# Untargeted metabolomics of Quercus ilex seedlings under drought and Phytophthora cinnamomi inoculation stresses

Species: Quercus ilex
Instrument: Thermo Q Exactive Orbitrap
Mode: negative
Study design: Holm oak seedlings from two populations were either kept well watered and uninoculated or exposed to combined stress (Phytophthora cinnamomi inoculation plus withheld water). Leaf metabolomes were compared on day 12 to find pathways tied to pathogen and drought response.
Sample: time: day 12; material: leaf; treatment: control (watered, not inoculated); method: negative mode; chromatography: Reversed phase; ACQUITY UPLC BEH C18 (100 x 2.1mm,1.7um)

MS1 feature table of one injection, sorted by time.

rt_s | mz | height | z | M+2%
53 | 224.9127 | 1.1e6 | - | -
54 | 82.9460 | 5.4e6 | - | -
54 | 78.9590 | 4.5e6 | - | -
54 | 100.9335 | 3.6e6 | - | -
54 | 130.9298 | 2.4e6 | - | -
54 | 143.0348 | 2.2e6 | - | -
54 | 259.0222 | 1.0e6 | - | -
54 | 169.0254 | 9.7e5 | - | -
54 | 275.0384 | 2.1e6 | 1 | -
54 | 325.1137 | 1.5e6 | 1 | -
54 | 479.0466 | 1.1e6 | 1 | -
54 | 549.0492 | 9.9e5 | 1 | -
54 | 133.0505 | 2.3e6 | - | -
54 | 349.0538 | 1.6e6 | - | -
55 | 112.9817 | 2.2e6 | - | -
55 | 168.0665 | 2.9e6 | 1 | -
55 | 343.0667 | 2.8e6 | 1 | -
55 | 204.0876 | 1.2e6 | 1 | -
56 | 160.0614 | 2.0e6 | 1 | -
56 | 226.0120 | 9.0e5 | - | -
56 | 78.9590 | 4.8e6 | - | -
56 | 112.9813 | 2.2e6 | - | -
57 | 112.9819 | 2.2e6 | - | -
57 | 217.0352 | 4.1e6 | 1 | -
57 | 305.0664 | 2.3e6 | - | -
58 | 173.0818 | 1.6e6 | - | -
58 | 330.1193 | 2.0e6 | 1 | -
58 | 337.0927 | 1.1e6 | 1 | 33
58 | 428.0963 | 8.9e5 | - | -
58 | 96.9601 | 3.5e6 | - | -
59 | 243.0620 | 3.1e6 | 1 | -
59 | 289.0677 | 2.1e6 | 1 | -
59 | 341.0388 | 1.3e6 | - | -
60 | 457.0518 | 1.5e6 | 2 | -
60 | 616.0522 | 2.3e6 | 2 | -
60 | 337.0776 | 1.2e6 | 1 | -
60 | 187.0247 | 5.6e6 | 1 | -
60 | 180.0665 | 2.1e6 | - | -
61 | 205.0352 | 3.6e6 | 1 | -
61 | 236.9780 | 3.1e6 | - | -
61 | 327.1295 | 1.8e6 | 1 | -
61 | 73.0294 | 1.4e6 | - | -
61 | 381.0673 | 8.7e5 | 1 | -
61 | 214.9962 | 2.5e6 | 1 | -
61 | 185.0064 | 1.8e6 | - | -
61 | 261.9416 | 9.4e5 | - | -
61 | 283.1033 | 3.8e6 | 1 | -
61 | 257.0278 | 1.2e6 | - | -
62 | 319.0668 | 1.3e6 | 1 | -
62 | 216.9443 | 1.1e6 | - | -
62 | 175.0247 | 1.5e6 | - | -
63 | 78.9590 | 4.6e6 | - | -
63 | 142.0508 | 1.4e6 | - | -
64 | 112.9818 | 1.8e6 | - | -
64 | 543.0402 | 1.0e6 | 2 | -
64 | 581.0375 | 1.5e6 | 2 | -
64 | 353.1087 | 9.2e5 | 1 | -
64 | 253.0928 | 8.8e6 | 1 | 2
64 | 100.9335 | 3.2e6 | - | -
64 | 317.0875 | 2.6e6 | 1 | -
64 | 147.0298 | 3.3e6 | - | -
64 | 633.0731 | 1.3e6 | 1 | -
65 | 331.0669 | 7.2e6 | 1 | 2
65 | 429.0443 | 1.2e6 | 1 | -
66 | 112.9815 | 1.7e6 | - | -
66 | 283.0070 | 5.7e6 | 1 | -
67 | 100.9335 | 2.9e6 | - | -
67 | 170.0175 | 2.4e6 | - | -
68 | 563.1614 | 2.9e6 | 1 | 6
68 | 609.1248 | 1.5e6 | 1 | 9
68 | 100.9335 | 3.0e6 | - | -
70 | 737.2354 | 1.1e6 | 1 | -
70 | 78.9590 | 4.3e6 | - | -
70 | 694.0626 | 1.5e6 | 2 | -
70 | 133.0505 | 2.9e6 | - | -
71 | 549.0232 | 1.4e6 | 2 | -
71 | 561.0219 | 1.7e6 | 2 | -
72 | 599.0196 | 9.8e5 | 1 | -
72 | 266.9911 | 1.5e6 | - | -
73 | 645.1882 | 2.1e6 | 1 | -
73 | 166.9985 | 1.0e6 | - | -
74 | 100.9335 | 2.5e6 | - | -
74 | 78.9590 | 4.4e6 | - | -
74 | 329.0876 | 3.9e6 | 1 | -
74 | 148.9645 | 1.7e6 | - | -
74 | 466.5298 | 1.6e6 | 2 | -
74 | 205.0352 | 2.2e6 | - | -
74 | 359.0618 | 9.8e5 | - | -
75 | 133.0505 | 3.5e6 | - | -
76 | 200.0564 | 7.7e6 | 1 | -
76 | 100.9335 | 2.5e6 | - | -
76 | 112.9816 | 1.5e6 | - | -
76 | 298.0331 | 1.3e6 | 1 | -
77 | 735.0536 | 6.6e6 | 2 | -
77 | 697.0561 | 2.7e6 | 2 | -
77 | 664.0700 | 2.4e6 | 2 | -
77 | 746.0445 | 1.1e6 | 2 | -
77 | 735.5234 | 1.0e6 | 2 | -
77 | 685.0572 | 1.5e6 | 2 | -
78 | 331.0669 | 2.5e6 | 1 | -
